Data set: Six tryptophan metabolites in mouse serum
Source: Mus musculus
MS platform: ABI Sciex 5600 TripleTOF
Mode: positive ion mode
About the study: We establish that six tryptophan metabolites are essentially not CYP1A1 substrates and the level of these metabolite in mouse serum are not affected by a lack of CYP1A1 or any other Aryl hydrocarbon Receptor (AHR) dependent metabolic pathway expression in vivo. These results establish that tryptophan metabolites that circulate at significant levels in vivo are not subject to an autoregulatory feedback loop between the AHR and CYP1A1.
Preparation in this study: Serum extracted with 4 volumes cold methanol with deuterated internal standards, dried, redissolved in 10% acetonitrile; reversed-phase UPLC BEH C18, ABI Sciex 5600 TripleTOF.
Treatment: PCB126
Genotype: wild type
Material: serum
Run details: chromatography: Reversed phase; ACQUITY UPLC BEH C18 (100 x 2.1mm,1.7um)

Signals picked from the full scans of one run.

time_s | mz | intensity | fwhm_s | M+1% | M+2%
580 | 221.114 | 1.5e2 | 31 | - | -
580 | 83.940 | 1.4e2 | 14 | - | -
580 | 78.999 | 1.3e2 | 33 | - | -
580 | 110.960 | 1.3e2 | 14 | - | -
580 | 323.183 | 1.2e2 | 36 | - | -
580 | 135.925 | 1.2e2 | 14 | - | -
580 | 136.111 | 1.1e2 | 14 | - | -
580 | 169.121 | 8.8e1 | 17 | - | -
585 | 263.125 | 3.4e2 | 14 | - | -
585 | 337.110 | 1.1e2 | 17 | - | -
587 | 363.216 | 7.0e2 | 10 | - | -
587 | 297.167 | 3.8e2 | 14 | - | -
587 | 461.271 | 1.8e2 | 17 | - | -
587 | 355.175 | 1.8e2 | 14 | - | -
587 | 396.258 | 1.6e2 | 24 | - | -
587 | 195.137 | 1.5e2 | 14 | - | -
589 | 445.274 | 5.9e2 | 12 | - | -
589 | 271.151 | 5.7e2 | 114 | - | -
589 | 337.225 | 4.7e2 | 31 | - | -
589 | 547.344 | 3.7e2 | 21 | - | -
589 | 483.352 | 3.5e2 | 10 | - | -
589 | 274.168 | 2.7e2 | 14 | - | -
589 | 285.277 | 2.2e2 | 24 | - | -
589 | 311.183 | 2.2e2 | 12 | - | -
589 | 229.142 | 2.0e2 | 31 | - | -
589 | 97.999 | 1.8e2 | 24 | - | -
589 | 125.964 | 1.6e2 | 59 | - | -
589 | 393.210 | 1.6e2 | 48 | - | -
589 | 257.098 | 1.3e2 | 17 | - | -
589 | 148.932 | 1.0e2 | 29 | - | -
592 | 314.090 | 2.0e3 | 7 | - | -
592 | 243.159 | 1.6e3 | 19 | - | -
592 | 181.121 | 8.3e2 | 7 | - | -
592 | 496.272 | 6.6e2 | 12 | - | -
592 | 429.242 | 4.0e2 | 21 | - | -
592 | 409.279 | 3.8e2 | 12 | - | -
592 | 255.057 | 3.7e2 | 14 | - | -
592 | 392.286 | 2.9e2 | 12 | - | -
592 | 371.203 | 2.7e2 | 12 | - | -
592 | 495.305 | 2.6e2 | 12 | - | -
